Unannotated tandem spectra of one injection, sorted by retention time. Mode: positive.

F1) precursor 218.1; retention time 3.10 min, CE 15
mz:85.0 ab:1000
mz:85.1 ab:83
mz:106.9 ab:87
mz:117.2 ab:68
mz:118.9 ab:83
mz:127.9 ab:85
mz:136.9 ab:173
mz:137.1 ab:49
mz:144.1 ab:307
mz:159.6 ab:66
mz:161.1 ab:92
mz:168.1 ab:92
mz:218.1 ab:722

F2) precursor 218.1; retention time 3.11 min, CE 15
mz:51.0 ab:170
mz:51.8 ab:149
mz:53.8 ab:255
mz:58.8 ab:248
mz:85.0 ab:1000
mz:109.0 ab:163
mz:116.9 ab:525
mz:132.5 ab:142
mz:140.1 ab:305
mz:144.1 ab:489
mz:144.9 ab:156
mz:167.9 ab:156
mz:172.0 ab:411
mz:202.1 ab:404

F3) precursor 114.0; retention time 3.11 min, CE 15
mz:67.8 ab:1000

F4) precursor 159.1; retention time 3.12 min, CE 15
mz:138.0 ab:1000

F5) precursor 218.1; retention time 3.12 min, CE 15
mz:85.0 ab:1000
mz:87.2 ab:68
mz:136.9 ab:48
mz:141.0 ab:98
mz:142.6 ab:71
mz:144.1 ab:143
mz:145.1 ab:65
mz:148.9 ab:83
mz:217.9 ab:68
mz:218.1 ab:77

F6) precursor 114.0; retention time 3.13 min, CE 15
mz:89.8 ab:97
mz:102.5 ab:1000

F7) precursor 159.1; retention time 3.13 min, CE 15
mz:133.1 ab:1000
mz:144.1 ab:658

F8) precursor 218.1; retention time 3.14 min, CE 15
mz:50.4 ab:175
mz:85.0 ab:1000
mz:99.0 ab:345
mz:100.2 ab:363
mz:100.3 ab:162
mz:112.5 ab:218
mz:118.9 ab:472
mz:122.7 ab:201
mz:134.1 ab:227
mz:144.1 ab:162
mz:157.5 ab:179
mz:159.1 ab:226
mz:159.1 ab:162
mz:204.7 ab:236

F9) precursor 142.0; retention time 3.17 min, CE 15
mz:104.0 ab:1000

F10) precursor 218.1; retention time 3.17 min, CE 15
mz:84.1 ab:113
mz:85.0 ab:1000
mz:86.0 ab:219
mz:99.0 ab:106
mz:103.9 ab:117
mz:125.0 ab:265
mz:128.1 ab:85
mz:131.0 ab:169
mz:144.1 ab:120
mz:159.1 ab:184
mz:175.1 ab:85
mz:190.4 ab:109
mz:218.0 ab:92
mz:218.1 ab:274

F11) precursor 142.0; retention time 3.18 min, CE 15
mz:118.1 ab:1000

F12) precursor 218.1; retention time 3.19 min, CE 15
mz:67.0 ab:309
mz:85.0 ab:1000
mz:91.0 ab:448
mz:91.6 ab:215
mz:93.0 ab:202
mz:99.0 ab:552
mz:102.4 ab:161
mz:118.9 ab:309
mz:136.9 ab:179
mz:144.1 ab:605
mz:168.0 ab:278
mz:175.9 ab:256
mz:176.6 ab:161
mz:218.1 ab:256

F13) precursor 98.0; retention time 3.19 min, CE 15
mz:54.9 ab:286
mz:75.0 ab:1000

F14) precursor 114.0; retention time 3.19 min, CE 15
mz:72.9 ab:1000

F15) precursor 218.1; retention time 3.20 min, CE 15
mz:85.0 ab:1000
mz:86.0 ab:236
mz:99.0 ab:927
mz:99.0 ab:192
mz:103.4 ab:347
mz:105.0 ab:275
mz:124.1 ab:140
mz:144.1 ab:376
mz:144.4 ab:135
mz:148.1 ab:130
mz:154.9 ab:198
mz:159.1 ab:164
mz:162.0 ab:140
mz:176.1 ab:154

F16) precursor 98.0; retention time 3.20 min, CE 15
mz:50.3 ab:333
mz:55.2 ab:1000

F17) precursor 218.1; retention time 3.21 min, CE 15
mz:62.3 ab:265
mz:70.1 ab:260
mz:70.7 ab:218
mz:85.0 ab:1000
mz:96.0 ab:244
mz:99.0 ab:405
mz:103.6 ab:930
mz:118.9 ab:218
mz:130.9 ab:182
mz:144.1 ab:234
mz:158.6 ab:198
mz:169.9 ab:182
mz:190.2 ab:187
mz:191.5 ab:312

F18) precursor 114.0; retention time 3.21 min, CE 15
mz:72.9 ab:1000

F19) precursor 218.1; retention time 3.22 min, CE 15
mz:72.9 ab:124
mz:84.1 ab:320
mz:85.0 ab:859
mz:99.0 ab:1000
mz:99.1 ab:141
mz:115.0 ab:152
mz:116.9 ab:202
mz:117.9 ab:202
mz:118.9 ab:214
mz:140.0 ab:365
mz:144.1 ab:180
mz:163.9 ab:169
mz:216.0 ab:107
mz:218.1 ab:433

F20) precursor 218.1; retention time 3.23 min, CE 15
mz:85.0 ab:1000
mz:86.0 ab:226
mz:86.8 ab:359
mz:99.0 ab:412
mz:105.7 ab:167
mz:107.1 ab:239
mz:135.1 ab:124
mz:144.1 ab:406
mz:148.2 ab:171
mz:159.1 ab:132
mz:161.7 ab:150
mz:187.1 ab:111
mz:205.3 ab:167
mz:218.1 ab:150

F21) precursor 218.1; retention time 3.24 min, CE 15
mz:85.0 ab:1000
mz:85.0 ab:441
mz:85.5 ab:91
mz:99.0 ab:219
mz:113.0 ab:143
mz:132.9 ab:235
mz:136.0 ab:124
mz:136.9 ab:241
mz:144.4 ab:215
mz:146.9 ab:333
mz:169.0 ab:404
mz:194.9 ab:319
mz:218.1 ab:626

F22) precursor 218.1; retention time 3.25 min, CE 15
mz:55.9 ab:282
mz:66.9 ab:509
mz:81.9 ab:354
mz:85.0 ab:682
mz:99.9 ab:563
mz:129.5 ab:455
mz:129.7 ab:336
mz:132.9 ab:473
mz:144.1 ab:591
mz:145.1 ab:427
mz:163.0 ab:682
mz:163.3 ab:582
mz:204.0 ab:436
mz:218.1 ab:1000

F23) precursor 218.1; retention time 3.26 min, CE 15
mz:85.0 ab:1000
mz:86.0 ab:96
mz:115.0 ab:194
mz:116.9 ab:102
mz:118.9 ab:146
mz:133.1 ab:311
mz:136.9 ab:243
mz:153.9 ab:73
mz:160.9 ab:136
mz:218.1 ab:408

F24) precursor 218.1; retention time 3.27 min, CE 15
mz:85.0 ab:932
mz:86.6 ab:495
mz:99.0 ab:506
mz:102.2 ab:586
mz:105.1 ab:529
mz:118.9 ab:1000
mz:126.8 ab:529
mz:137.5 ab:529
mz:144.1 ab:529
mz:144.1 ab:426
mz:160.5 ab:529
mz:167.7 ab:495
mz:177.8 ab:529
mz:202.1 ab:495

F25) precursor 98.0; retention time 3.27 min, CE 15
mz:88.2 ab:211
mz:88.9 ab:623
mz:94.4 ab:1000

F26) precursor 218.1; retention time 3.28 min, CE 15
mz:85.0 ab:146
mz:85.0 ab:1000
mz:86.0 ab:208
mz:87.0 ab:206
mz:91.0 ab:308
mz:99.0 ab:246
mz:118.9 ab:154
mz:133.1 ab:215
mz:136.9 ab:300
mz:150.0 ab:208
mz:159.1 ab:254
mz:161.7 ab:362
mz:172.1 ab:177
mz:189.1 ab:300

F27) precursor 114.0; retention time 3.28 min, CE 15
mz:114.0 ab:1000

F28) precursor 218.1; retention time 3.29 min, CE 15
mz:70.8 ab:702
mz:85.0 ab:1000
mz:85.3 ab:328
mz:86.0 ab:252
mz:86.0 ab:519
mz:108.2 ab:244
mz:110.1 ab:328
mz:115.0 ab:290
mz:129.1 ab:420
mz:144.1 ab:458
mz:145.6 ab:466
mz:159.1 ab:962
mz:163.1 ab:328
mz:204.1 ab:344

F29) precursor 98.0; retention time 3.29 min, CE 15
mz:70.9 ab:1000

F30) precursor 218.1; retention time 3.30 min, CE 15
mz:67.0 ab:143
mz:68.2 ab:229
mz:85.0 ab:1000
mz:99.0 ab:91
mz:116.9 ab:142
mz:128.9 ab:114
mz:132.9 ab:360
mz:136.9 ab:97
mz:144.1 ab:269
mz:150.9 ab:194
mz:152.9 ab:113
mz:158.1 ab:189
mz:201.0 ab:91
mz:215.7 ab:137

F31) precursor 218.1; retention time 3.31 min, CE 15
mz:62.9 ab:325
mz:75.4 ab:136
mz:85.0 ab:1000
mz:86.0 ab:546
mz:102.9 ab:218
mz:126.0 ab:114
mz:126.9 ab:114
mz:130.1 ab:162
mz:137.8 ab:207
mz:163.9 ab:140
mz:165.3 ab:144
mz:166.1 ab:255
mz:184.1 ab:148
mz:206.1 ab:148

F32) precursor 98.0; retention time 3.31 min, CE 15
mz:91.3 ab:1000
mz:97.9 ab:714

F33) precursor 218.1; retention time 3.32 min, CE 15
mz:85.0 ab:1000
mz:88.1 ab:274
mz:100.9 ab:641
mz:116.9 ab:92
mz:118.9 ab:112
mz:120.9 ab:210
mz:129.3 ab:191
mz:130.0 ab:73
mz:135.7 ab:156
mz:138.9 ab:112
mz:144.1 ab:171
mz:149.9 ab:78

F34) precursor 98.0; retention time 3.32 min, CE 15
mz:65.9 ab:1000
mz:65.9 ab:689

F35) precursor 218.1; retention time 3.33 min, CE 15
mz:50.2 ab:242
mz:60.6 ab:138
mz:70.6 ab:188
mz:81.5 ab:227
mz:85.0 ab:492
mz:91.0 ab:172
mz:91.3 ab:320
mz:94.4 ab:350
mz:113.9 ab:1000
mz:116.9 ab:195
mz:128.2 ab:141
mz:143.1 ab:484
mz:154.1 ab:461
mz:179.7 ab:312

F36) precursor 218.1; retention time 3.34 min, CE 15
mz:80.7 ab:172
mz:84.1 ab:581
mz:85.0 ab:1000
mz:115.0 ab:204
mz:118.9 ab:247
mz:123.0 ab:204
mz:129.9 ab:161
mz:132.9 ab:333
mz:157.1 ab:720
mz:159.1 ab:667
mz:160.4 ab:212
mz:165.0 ab:226
mz:194.9 ab:161
mz:218.1 ab:312

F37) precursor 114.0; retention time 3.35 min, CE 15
mz:61.9 ab:1000

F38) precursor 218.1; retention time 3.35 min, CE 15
mz:74.0 ab:514
mz:79.9 ab:605
mz:85.0 ab:707
mz:85.2 ab:569
mz:94.9 ab:449
mz:116.6 ab:413
mz:118.9 ab:624
mz:136.9 ab:440
mz:146.1 ab:376
mz:159.1 ab:1000
mz:162.8 ab:358
mz:171.4 ab:404
mz:174.9 ab:385
mz:182.8 ab:395

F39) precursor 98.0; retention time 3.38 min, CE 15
mz:61.6 ab:1000
mz:91.1 ab:326

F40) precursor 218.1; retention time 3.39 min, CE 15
mz:85.0 ab:1000
mz:118.9 ab:73
mz:129.1 ab:87
mz:136.9 ab:379
mz:149.1 ab:92
mz:159.1 ab:180
mz:178.0 ab:73
mz:201.0 ab:100
mz:202.3 ab:73
mz:218.1 ab:123

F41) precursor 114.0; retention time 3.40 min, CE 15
mz:74.9 ab:1000

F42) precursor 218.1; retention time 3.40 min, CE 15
mz:51.0 ab:221
mz:58.9 ab:1000
mz:61.4 ab:453
mz:84.1 ab:537
mz:85.0 ab:526
mz:86.3 ab:526
mz:89.5 ab:737
mz:109.5 ab:345
mz:118.9 ab:630
mz:127.1 ab:347
mz:134.9 ab:295
mz:136.9 ab:400
mz:160.0 ab:421
mz:181.0 ab:379

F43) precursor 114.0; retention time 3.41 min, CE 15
mz:85.1 ab:1000

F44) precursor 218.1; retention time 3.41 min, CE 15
mz:85.0 ab:1000
mz:85.2 ab:221
mz:130.0 ab:349
mz:131.9 ab:337
mz:136.9 ab:234
mz:136.9 ab:412
mz:144.1 ab:604
mz:176.9 ab:326
mz:218.1 ab:500

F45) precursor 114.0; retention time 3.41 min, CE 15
mz:69.0 ab:967
mz:74.9 ab:1000

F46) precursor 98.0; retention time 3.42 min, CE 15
mz:76.7 ab:1000

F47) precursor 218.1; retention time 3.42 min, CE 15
mz:65.3 ab:224
mz:85.0 ab:1000
mz:92.1 ab:420
mz:103.4 ab:178
mz:105.1 ab:192
mz:109.1 ab:160
mz:112.8 ab:283
mz:118.3 ab:155
mz:118.9 ab:297
mz:125.0 ab:315
mz:127.8 ab:356
mz:136.9 ab:260
mz:168.7 ab:306
mz:201.0 ab:178

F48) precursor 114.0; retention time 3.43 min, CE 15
mz:89.6 ab:1000

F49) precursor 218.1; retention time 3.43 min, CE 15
mz:65.0 ab:617
mz:76.7 ab:932
mz:85.0 ab:288
mz:85.2 ab:355
mz:95.7 ab:301
mz:99.0 ab:384
mz:100.4 ab:479
mz:107.2 ab:452
mz:119.9 ab:617
mz:151.0 ab:356
mz:172.9 ab:753
mz:179.0 ab:370
mz:186.8 ab:1000
mz:206.6 ab:301

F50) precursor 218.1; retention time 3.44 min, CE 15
mz:60.9 ab:422
mz:72.9 ab:844
mz:75.0 ab:203
mz:83.1 ab:249
mz:85.0 ab:1000
mz:116.9 ab:375
mz:118.6 ab:203
mz:136.3 ab:202
mz:143.5 ab:219
mz:179.4 ab:438
mz:187.0 ab:258
mz:200.4 ab:398
mz:204.1 ab:258
mz:218.1 ab:312

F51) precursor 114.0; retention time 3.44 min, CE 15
mz:70.5 ab:722
mz:108.4 ab:1000

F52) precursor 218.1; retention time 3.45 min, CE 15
mz:60.1 ab:281
mz:65.0 ab:166
mz:85.0 ab:835
mz:85.0 ab:1000
mz:116.9 ab:249
mz:136.9 ab:650
mz:142.0 ab:325
mz:143.1 ab:344
mz:144.1 ab:452
mz:154.9 ab:261
mz:156.1 ab:121
mz:162.9 ab:102
mz:175.1 ab:268
mz:218.1 ab:459

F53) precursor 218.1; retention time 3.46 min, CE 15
mz:58.4 ab:368
mz:63.8 ab:401
mz:65.7 ab:448
mz:71.3 ab:402
mz:85.0 ab:701
mz:95.7 ab:368
mz:96.0 ab:678
mz:112.0 ab:851
mz:117.9 ab:575
mz:120.1 ab:354
mz:120.8 ab:678
mz:128.9 ab:1000
mz:182.2 ab:655
mz:187.0 ab:506

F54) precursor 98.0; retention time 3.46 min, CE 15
mz:61.8 ab:1000

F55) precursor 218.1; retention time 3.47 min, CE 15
mz:100.9 ab:439
mz:132.9 ab:659
mz:136.9 ab:585
mz:144.1 ab:585
mz:168.4 ab:1000
mz:179.1 ab:390
mz:188.1 ab:634
mz:218.1 ab:439

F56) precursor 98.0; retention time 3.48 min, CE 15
mz:64.6 ab:1000
mz:72.4 ab:918

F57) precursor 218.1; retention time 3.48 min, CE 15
mz:85.0 ab:1000
mz:106.1 ab:509
mz:123.0 ab:421
mz:125.0 ab:790
mz:134.9 ab:544
mz:141.9 ab:351
mz:143.1 ab:404
mz:149.9 ab:842
mz:151.0 ab:912
mz:151.9 ab:702
mz:154.9 ab:631
mz:157.0 ab:562
mz:176.9 ab:631
mz:216.1 ab:667

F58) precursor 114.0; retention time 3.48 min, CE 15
mz:72.9 ab:1000

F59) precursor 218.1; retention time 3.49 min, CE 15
mz:84.1 ab:606
mz:85.0 ab:1000
mz:105.4 ab:202
mz:113.0 ab:222
mz:118.1 ab:172
mz:118.9 ab:283
mz:136.9 ab:364
mz:137.7 ab:198
mz:143.5 ab:222
mz:144.1 ab:333
mz:185.9 ab:333
mz:201.0 ab:252
mz:202.1 ab:535
mz:218.1 ab:182

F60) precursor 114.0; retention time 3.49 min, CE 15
mz:114.0 ab:1000

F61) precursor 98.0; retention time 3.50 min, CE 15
mz:54.6 ab:860
mz:58.8 ab:1000
mz:91.0 ab:442
mz:97.8 ab:744

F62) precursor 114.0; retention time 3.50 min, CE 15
mz:88.0 ab:1000

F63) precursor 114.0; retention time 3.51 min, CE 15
mz:66.3 ab:1000
mz:93.3 ab:703

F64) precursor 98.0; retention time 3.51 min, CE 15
mz:51.5 ab:594
mz:60.3 ab:674
mz:69.3 ab:938
mz:69.8 ab:1000
mz:72.9 ab:688
mz:95.8 ab:844

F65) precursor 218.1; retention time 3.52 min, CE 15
mz:83.0 ab:310
mz:97.0 ab:322
mz:115.0 ab:253
mz:115.0 ab:655
mz:132.9 ab:552
mz:134.9 ab:839
mz:136.9 ab:1000
mz:167.9 ab:460
mz:212.4 ab:333

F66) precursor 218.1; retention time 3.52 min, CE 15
mz:77.0 ab:1000
mz:85.0 ab:852
mz:86.0 ab:500
mz:132.1 ab:741
mz:143.0 ab:500
mz:160.9 ab:315
mz:162.9 ab:296
mz:163.8 ab:352
mz:171.0 ab:574
mz:199.0 ab:352
mz:203.6 ab:556

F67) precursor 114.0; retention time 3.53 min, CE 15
mz:56.0 ab:1000
mz:61.9 ab:226
mz:66.8 ab:354
mz:67.2 ab:333
mz:72.9 ab:344
mz:75.1 ab:271
mz:76.1 ab:542
mz:100.9 ab:593

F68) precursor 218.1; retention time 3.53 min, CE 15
mz:77.9 ab:213
mz:84.1 ab:319
mz:96.9 ab:160
mz:105.6 ab:404
mz:111.5 ab:1000
mz:116.9 ab:245
mz:118.9 ab:245
mz:119.0 ab:255
mz:130.9 ab:224
mz:144.1 ab:490
mz:160.1 ab:638
mz:187.1 ab:309
mz:201.0 ab:340
mz:209.9 ab:202

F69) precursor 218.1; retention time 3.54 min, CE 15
mz:85.0 ab:249
mz:118.9 ab:349
mz:132.9 ab:460
mz:132.9 ab:302
mz:134.9 ab:619
mz:139.0 ab:508
mz:158.8 ab:1000
mz:159.0 ab:524
mz:187.1 ab:540
mz:218.1 ab:810

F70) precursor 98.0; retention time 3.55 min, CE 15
mz:53.3 ab:355
mz:62.0 ab:333
mz:70.9 ab:422
mz:90.9 ab:1000

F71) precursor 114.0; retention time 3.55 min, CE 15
mz:92.1 ab:1000

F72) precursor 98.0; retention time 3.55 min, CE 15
mz:54.6 ab:1000

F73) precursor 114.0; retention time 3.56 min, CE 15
mz:69.8 ab:1000

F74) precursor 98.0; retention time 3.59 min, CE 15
mz:77.2 ab:1000

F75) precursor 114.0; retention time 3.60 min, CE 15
mz:72.9 ab:1000

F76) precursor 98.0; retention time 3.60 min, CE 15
mz:68.7 ab:914
mz:87.4 ab:457
mz:94.7 ab:1000

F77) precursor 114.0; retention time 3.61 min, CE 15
mz:89.0 ab:1000
mz:108.5 ab:333

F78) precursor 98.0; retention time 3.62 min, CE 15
mz:55.0 ab:262
mz:55.1 ab:738
mz:72.3 ab:475
mz:97.8 ab:1000

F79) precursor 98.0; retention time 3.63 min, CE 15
mz:51.3 ab:490
mz:52.8 ab:936
mz:62.1 ab:468
mz:73.3 ab:530
mz:81.9 ab:1000
mz:82.2 ab:482
mz:86.4 ab:468
mz:98.2 ab:509

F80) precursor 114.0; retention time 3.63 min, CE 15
mz:68.7 ab:567
mz:79.2 ab:350
mz:79.4 ab:411
mz:89.3 ab:1000
mz:92.2 ab:317

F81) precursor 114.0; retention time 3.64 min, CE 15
mz:97.0 ab:1000

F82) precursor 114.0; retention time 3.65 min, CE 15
mz:54.6 ab:129
mz:57.5 ab:1000
mz:74.6 ab:120
mz:79.7 ab:164
mz:79.9 ab:322
mz:90.4 ab:267
mz:94.1 ab:212
mz:96.6 ab:199
mz:111.8 ab:144

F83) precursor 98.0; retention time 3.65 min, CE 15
mz:92.2 ab:1000

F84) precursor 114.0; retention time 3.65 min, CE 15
mz:93.0 ab:1000

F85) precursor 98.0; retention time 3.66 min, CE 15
mz:51.0 ab:673
mz:61.7 ab:1000
mz:70.8 ab:461

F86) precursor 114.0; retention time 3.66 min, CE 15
mz:114.0 ab:1000

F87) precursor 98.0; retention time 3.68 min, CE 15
mz:57.7 ab:1000
mz:57.7 ab:359
mz:59.4 ab:721
mz:70.6 ab:295
mz:76.3 ab:492
mz:78.4 ab:492
mz:79.1 ab:443
mz:81.0 ab:492
mz:87.2 ab:492
mz:91.8 ab:492
mz:93.4 ab:229
mz:93.8 ab:262
mz:94.0 ab:312

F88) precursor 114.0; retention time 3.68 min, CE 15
mz:54.5 ab:1000
mz:74.9 ab:843
mz:83.4 ab:469

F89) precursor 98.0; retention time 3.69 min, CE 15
mz:60.3 ab:536
mz:73.9 ab:1000
mz:85.7 ab:257
mz:90.2 ab:107
mz:94.4 ab:171

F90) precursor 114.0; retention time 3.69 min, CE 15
mz:60.2 ab:1000

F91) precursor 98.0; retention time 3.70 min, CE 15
mz:78.5 ab:1000

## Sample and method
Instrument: Waters SYNAPT G2-S
